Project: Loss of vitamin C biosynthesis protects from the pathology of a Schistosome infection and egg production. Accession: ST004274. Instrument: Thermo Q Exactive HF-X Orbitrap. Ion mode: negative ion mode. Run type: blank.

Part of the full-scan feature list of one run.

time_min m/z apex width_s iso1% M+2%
6.12 218.040 1.1e5 5 - -
6.12 286.772 9.7e4 15 - -
6.12 502.870 8.2e4 8 - -
6.14 73.029 5.5e5 34 - -
6.14 94.990 5.4e5 24 - -
6.14 250.056 4.4e5 8 - -
6.14 304.043 4.2e5 9 - -
6.14 191.067 3.2e5 7 - -
6.14 268.067 3.0e5 7 - -
6.14 337.179 2.7e5 7 - -
6.14 140.072 2.7e5 35 - -
6.14 263.055 2.5e5 10 - -
6.14 138.020 2.1e5 27 - -
6.14 306.040 1.9e5 8 - -
6.14 95.025 1.7e5 16 - -
6.14 169.993 1.6e5 39 - -
6.14 426.941 1.3e5 18 - -
6.16 184.984 4.3e5 92 - -
6.16 157.051 2.1e5 34 - -
6.16 227.079 2.0e5 10 - -
6.16 238.043 1.3e5 8 - -
6.17 130.957 1.2e6 31 - -
6.17 134.866 4.4e5 34 - -
6.17 132.954 4.0e5 33 - -
6.17 327.181 3.3e5 32 - -
6.17 164.093 3.3e5 11 - -
6.17 136.863 2.8e5 22 - -
6.17 99.009 2.7e5 23 - -
6.17 96.971 2.2e5 11 - -
6.17 428.938 1.7e5 15 - -
6.17 87.010 1.3e5 32 - -
6.19 132.868 1.4e6 35 - -
6.19 169.834 1.1e6 8 - -
6.19 167.837 9.3e5 9 - -
6.19 166.023 7.1e5 45 - -
6.19 224.114 6.4e5 10 - -
6.19 255.237 3.1e5 39 - -
6.19 171.832 2.7e5 13 - -
6.19 218.986 1.4e5 40 - -
6.19 173.829 1.4e5 20 - -
6.19 465.177 9.2e4 8 - -
6.19 241.145 8.3e4 9 - -
6.21 144.066 1.1e5 18 - -
6.21 112.004 8.6e4 14 - -
6.23 212.075 2.6e5 50 - -
6.23 117.069 1.3e5 16 - -
6.23 402.191 1.1e5 8 - -
6.23 199.098 9.7e4 10 - -
6.25 142.051 3.0e5 62 - -
6.25 353.009 2.8e5 18 - -
6.25 368.983 1.8e5 35 - -
6.25 370.980 1.5e5 19 - -
6.25 80.965 8.3e4 8 - -
6.25 77.835 8.0e4 63 - -
6.27 197.808 2.8e5 9 - -
6.27 145.087 1.5e5 23 - -
6.27 352.143 8.1e4 9 - -
6.29 151.061 3.9e5 18 - -
6.29 116.074 3.0e5 7 - -
6.29 199.170 2.8e5 95 - -
6.29 173.831 2.5e5 11 - -
6.29 317.147 1.9e5 11 - -
6.29 196.059 1.8e5 11 - -
6.29 137.967 1.8e5 19 - -
6.29 355.006 1.7e5 14 - -
6.29 115.053 1.5e5 9 - -
6.29 389.125 1.3e5 14 - -
6.29 164.980 8.9e4 22 - -
6.29 93.973 8.8e4 9 - -
6.29 114.064 8.6e4 9 - -
6.29 645.037 7.1e4 10 - -
6.31 237.084 6.8e5 9 - -
6.31 114.058 4.1e5 9 - -
6.31 322.069 2.7e5 22 - -
6.31 116.074 2.6e5 11 - -
6.31 116.934 1.4e5 17 - -
6.31 237.062 1.3e5 16 - -
6.31 212.033 1.3e5 7 - -
6.31 339.110 1.3e5 8 - -
6.31 631.060 1.2e5 16 - -
6.31 114.062 9.6e4 15 - -
6.31 210.044 9.3e4 11 - -
6.33 114.033 7.4e5 16 - -
6.33 405.120 1.9e5 11 - -
6.33 114.063 1.2e5 7 - -
6.33 77.823 7.4e4 32 - -
6.34 129.032 8.6e4 8 - -
6.34 94.030 8.3e4 8 - -
6.34 167.058 7.2e4 10 - -
6.36 237.158 1.1e6 7 - -
6.36 515.142 3.6e5 14 - -
6.36 237.068 2.0e5 15 - -
6.36 144.992 1.9e5 69 - -
6.36 195.811 1.8e5 11 - -
6.36 237.111 1.7e5 16 - -
6.36 146.025 1.5e5 22 - -
6.36 199.805 1.2e5 9 - -
6.36 166.009 1.2e5 18 - -
6.36 411.057 1.2e5 23 - -
6.36 174.992 1.0e5 7 - -
6.36 573.102 9.2e4 10 - -
6.36 165.059 8.6e4 27 - -
6.36 815.211 8.1e4 12 - -
6.38 237.025 1.3e6 11 - -
6.38 1033.307 1.9e5 10 - -
6.38 76.970 1.5e5 24 - -
6.38 299.092 1.5e5 15 - -
6.38 452.288 1.3e5 12 - -
6.38 735.272 1.3e5 10 - -
6.38 164.980 1.0e5 25 - -
6.38 281.099 9.7e4 12 - -
6.38 317.032 8.2e4 15 - -
6.38 775.223 7.6e4 10 - -
6.40 238.089 6.9e5 14 16 -
6.40 757.253 4.4e5 14 32 -
6.40 773.227 4.0e5 11 - -
6.40 79.957 3.4e5 15 - -
6.40 213.186 1.4e5 19 - -
6.40 95.980 1.1e5 22 - -
6.40 132.030 9.9e4 7 - -
6.40 557.127 9.4e4 19 - -
6.40 789.201 8.8e4 12 - -
6.40 497.379 8.7e4 6 - -
6.42 425.141 6.6e5 11 - -
6.42 571.104 2.4e5 22 - -
6.42 424.144 1.9e5 10 - -
6.42 279.233 1.2e5 35 - -
6.42 77.857 7.4e4 20 - -
6.44 176.826 5.0e5 16 - -
6.44 89.026 4.8e5 9 - -
6.44 185.155 1.5e5 53 - -
6.44 370.959 1.0e5 9 - -
6.44 831.186 1.0e5 19 - -
6.44 193.065 8.6e4 5 - -
6.44 129.032 7.3e4 8 - -
6.46 366.109 1.2e6 11 - -
6.46 237.100 8.1e5 8 - -
6.46 259.073 5.4e5 15 - -
6.46 335.069 3.6e5 13 - -
6.46 173.831 3.0e5 8 - -
6.46 237.102 2.2e5 9 - -
6.46 774.230 1.4e5 12 - -
6.46 136.008 1.3e5 17 - -
6.46 115.004 1.2e5 34 - -
6.46 238.163 1.2e5 16 - -
6.46 277.074 1.1e5 9 - -
6.46 140.035 1.1e5 32 - -
6.46 388.116 1.1e5 7 - -
6.46 199.098 9.5e4 39 - -
6.46 106.981 8.6e4 10 - -
6.46 77.880 7.9e4 33 - -
6.48 319.095 8.4e5 11 16 -
6.48 283.030 6.7e5 22 - -
6.48 308.099 4.3e5 11 - -
6.48 214.975 2.5e5 9 - -
6.48 119.011 1.8e5 20 - -
6.48 237.073 1.6e5 7 - -
6.48 240.099 9.7e4 11 - -
6.48 127.076 7.2e4 11 - -
6.50 555.131 2.3e5 23 - -
6.50 329.147 1.7e5 9 - -
6.50 275.048 1.7e5 12 - -
6.50 265.094 1.7e5 9 - -
6.50 319.007 1.6e5 16 - -
6.50 372.955 1.4e5 7 - -
6.50 154.015 1.1e5 8 - -
6.50 256.242 8.3e4 11 - -
6.50 374.953 7.8e4 7 - -
6.52 179.056 1.3e6 24 8 -
6.52 215.039 1.9e5 18 - -
6.52 282.034 1.4e5 26 - -
6.52 239.060 1.1e5 15 - -
6.52 134.047 1.1e5 27 - -
6.52 312.028 9.8e4 7 - -
6.52 377.053 8.1e4 5 - -
6.53 85.004 2.8e5 35 - -
6.53 370.980 1.3e5 5 - -
6.53 145.087 1.0e5 38 - -
6.53 101.026 8.0e4 13 - -
6.55 113.024 7.4e5 24 - -
6.55 315.120 1.3e5 29 - -
6.55 227.165 9.9e4 31 - -
6.55 271.228 9.4e4 32 - -
6.55 189.088 9.3e4 22 - -
6.57 174.827 1.4e6 37 - -
6.57 170.875 2.9e5 11 - -
6.57 255.308 2.3e5 55 - -
6.57 170.829 2.3e5 23 - -
6.57 168.877 2.1e5 10 - -
6.57 141.013 1.4e5 13 - -
6.57 283.353 1.4e5 63 - -
6.57 258.056 1.3e5 14 - -
6.57 558.278 9.9e4 9 - -
6.57 244.986 7.3e4 5 - -
6.57 178.826 7.1e4 9 - -
6.59 192.959 2.6e5 19 - -
6.59 172.872 2.0e5 9 - -
6.59 236.992 1.5e5 25 - -
6.59 165.067 1.2e5 48 - -
6.59 115.004 8.1e4 13 - -
6.61 173.831 1.3e6 23 - -
6.61 240.970 5.8e5 17 9 62
6.61 175.828 4.6e5 26 - -
6.61 244.965 2.9e5 13 - -
6.61 176.981 2.8e5 17 - -
6.61 172.788 2.6e5 18 - -
6.61 178.823 2.3e5 22 - -
6.61 215.040 1.9e5 6 - -
6.61 172.826 1.4e5 19 - -
6.61 299.006 1.3e5 11 - -
6.61 178.978 1.1e5 18 - -
6.61 391.021 8.2e4 17 - -
6.61 152.937 7.9e4 14 - -
6.61 127.001 7.2e4 17 - -
6.63 71.014 4.5e5 17 - -
6.63 202.026 4.0e5 19 - -
6.63 132.946 2.1e5 77 - -
6.63 249.109 1.4e5 8 - -
6.63 194.956 1.3e5 16 - -
6.63 158.090 8.7e4 14 - -
6.63 311.296 8.0e4 27 - -
6.63 236.971 7.1e4 16 - -
6.65 141.048 2.5e5 18 - -
6.65 234.976 2.4e5 19 - -
6.65 223.020 1.8e5 17 - -
6.65 370.162 1.4e5 10 - -
6.65 220.996 1.0e5 16 - -
6.65 172.825 9.1e4 18 - -
6.67 180.069 4.6e5 10 - -
6.67 214.974 2.6e5 25 - -
6.67 140.985 2.6e5 24 - -
6.67 180.021 2.6e5 11 - -
6.67 180.062 2.0e5 9 - -
6.67 141.020 1.8e5 8 - -
6.67 174.832 1.7e5 33 - -
6.67 360.130 1.5e5 5 - -
6.67 283.175 1.3e5 52 - -
6.67 338.056 8.7e4 11 - -
6.69 313.934 5.4e5 9 9 -
6.69 262.070 4.8e5 11 17 -
6.69 317.928 3.0e5 9 - -
6.69 163.040 3.0e5 14 - -
6.69 253.999 2.7e5 9 - -
6.69 114.031 2.0e5 11 - -
6.69 319.926 1.8e5 9 - -
6.69 202.049 1.6e5 14 - -
6.69 255.997 1.2e5 8 - -
6.69 276.055 1.0e5 13 - -
6.69 383.123 1.0e5 7 - -
6.69 311.958 9.8e4 7 - -
6.69 114.033 9.7e4 27 - -
6.69 146.046 9.1e4 10 - -
6.69 238.109 7.9e4 23 - -
6.69 282.252 7.7e4 11 - -
6.69 169.087 7.7e4 27 - -
6.69 216.972 7.2e4 14 - -
6.71 238.025 6.3e5 10 15 44
6.71 315.931 6.1e5 10 - -
6.71 256.094 3.8e5 8 - -
6.71 193.013 2.4e5 10 - -
6.71 138.988 1.3e5 17 - -
6.71 218.023 1.3e5 11 - -
6.71 172.106 1.2e5 71 - -
6.71 131.071 1.2e5 74 - -
6.71 314.012 1.1e5 11 - -
6.71 123.009 8.1e4 25 - -
6.71 114.079 7.6e4 25 - -
6.72 278.044 1.7e5 10 - -
6.72 97.004 1.4e5 9 - -
6.72 93.035 1.4e5 24 - -
6.72 216.043 1.1e5 11 - -
6.72 195.010 1.0e5 9 - -
6.72 123.056 1.0e5 18 - -
6.72 399.096 9.7e4 5 - -
6.74 170.875 2.2e5 25 - -
6.74 242.052 2.1e5 23 - -
6.74 137.036 2.0e5 8 - -
6.74 180.112 1.7e5 11 - -
6.74 242.115 1.5e5 8 - -
6.74 225.099 9.7e4 11 - -
6.76 189.040 6.4e5 7 - -
6.76 170.792 2.5e5 11 - -
6.76 140.986 2.1e5 31 - -
6.76 172.789 1.8e5 13 - -
6.76 141.049 1.6e5 19 - -
6.76 172.873 1.6e5 10 - -
6.76 194.906 1.5e5 17 - -
6.76 168.877 1.5e5 16 - -
6.76 180.062 1.4e5 8 - -
6.76 224.060 1.1e5 6 - -
6.76 168.841 1.0e5 15 - -
6.76 201.113 7.5e4 15 - -
6.78 94.925 1.4e6 15 - -
6.78 185.057 4.0e5 7 - -
6.78 117.056 1.5e5 76 - -
6.78 153.067 1.5e5 9 - -
6.78 155.037 1.2e5 34 - -
6.78 141.067 1.1e5 8 - -
6.80 119.947 2.6e5 14 - -
6.80 318.096 1.6e5 14 - -
6.80 141.020 1.6e5 18 - -
6.82 210.932 1.3e6 13 - -
6.82 171.834 1.3e6 3 - -
6.82 145.062 5.7e5 7 - -
6.82 158.040 3.2e5 11 - -
6.82 209.934 2.8e5 13 - -
6.82 286.912 2.4e5 10 - -
6.82 232.925 2.4e5 11 - -
6.82 170.829 2.1e5 23 - -
6.82 168.832 1.5e5 17 - -
6.82 171.077 1.5e5 10 - -
6.82 288.909 1.3e5 10 - -
6.82 154.966 1.2e5 46 - -
6.82 235.954 1.0e5 7 - -
6.84 156.043 9.5e5 8 - -
6.84 152.884 2.0e5 8 - -
6.84 244.067 1.4e5 9 - -
6.84 121.944 1.3e5 9 - -
6.84 249.127 1.1e5 6 - -
6.84 315.254 9.6e4 25 - -
6.84 146.966 8.7e4 7 - -
6.84 162.842 7.4e4 10 - -
6.84 126.020 7.1e4 27 - -
6.86 246.110 4.1e5 8 - -
6.86 310.132 2.3e5 9 - -
6.86 199.134 2.0e5 55 - -
6.86 156.994 1.9e5 17 - -
6.86 203.023 1.6e5 5 - -
6.86 224.040 1.4e5 10 - -
6.86 211.931 1.3e5 15 - -
6.86 159.845 8.5e4 7 - -
6.86 302.018 8.3e4 7 - -
6.86 202.083 8.3e4 11 - -
6.86 309.135 7.9e4 6 - -
6.86 316.723 7.9e4 10 - -
6.88 216.099 5.9e5 7 - -
6.88 245.043 4.3e5 17 - -
6.88 220.083 1.8e5 6 - -
6.88 229.083 9.6e4 5 - -
6.88 100.004 9.4e4 15 - -
6.88 116.928 7.8e4 33 - -
6.90 285.046 4.9e5 11 - -
6.90 102.056 3.1e5 19 - -
6.90 224.093 1.1e5 10 - -
6.90 371.137 1.1e5 9 - -
6.90 155.071 8.9e4 42 - -
6.90 170.911 7.8e4 16 - -
6.92 205.083 7.7e5 8 - -
6.92 130.957 7.6e5 22 - -
6.92 173.831 7.2e5 10 - -
6.92 122.025 2.5e5 60 - -
6.92 173.093 2.4e5 14 - -
6.92 330.919 2.3e5 22 - -
6.92 284.049 1.4e5 7 - -
6.92 222.135 1.3e5 19 - -
6.92 229.003 1.3e5 43 - -
6.92 165.022 1.0e5 5 - -
6.93 242.078 2.5e5 8 - -
6.93 228.099 2.4e5 9 - -
6.93 244.167 1.6e5 13 - -
6.93 247.040 1.4e5 15 - -
6.93 131.046 1.3e5 14 - -
6.93 241.094 1.2e5 10 - -
6.93 164.981 1.2e5 19 - -
6.93 125.036 1.0e5 10 - -
6.93 168.796 9.9e4 13 - -
6.95 255.237 7.5e5 9 - -
6.95 255.157 2.3e5 69 - -
6.95 227.165 9.9e4 23 - -
6.95 113.036 9.7e4 15 - -
6.95 283.192 8.5e4 33 - -
6.95 127.076 7.4e4 32 - -
6.97 369.121 7.8e5 9 11 -
6.97 175.072 6.7e5 8 - -
6.97 308.116 2.3e5 14 - -
6.97 255.241 1.6e5 6 - -
6.97 94.030 1.1e5 48 - -
6.97 197.808 8.7e4 13 - -
6.97 307.120 7.9e4 7 - -
6.99 169.834 5.1e5 19 - -
6.99 279.099 4.4e5 7 - -
6.99 192.088 3.2e5 15 - -
6.99 368.124 2.2e5 9 - -
6.99 342.734 1.3e5 11 - -
6.99 155.006 7.4e4 9 - -
7.01 215.026 9.6e5 13 - -
7.01 167.837 6.2e5 14 - -
7.01 155.038 1.6e5 32 - -
7.01 198.954 1.5e5 9 - -
7.01 135.895 8.7e4 15 - -
7.01 158.871 8.5e4 23 - -
7.01 158.061 7.5e4 14 - -
7.03 215.092 1.3e6 7 7 34
7.03 214.976 7.7e5 9 - -
7.03 156.998 4.0e5 54 - -
7.03 136.991 2.8e5 31 - -
7.03 258.921 2.8e5 29 - -
7.03 216.972 2.7e5 8 - -
7.03 215.012 1.7e5 8 - -
7.03 256.242 9.1e4 13 - -
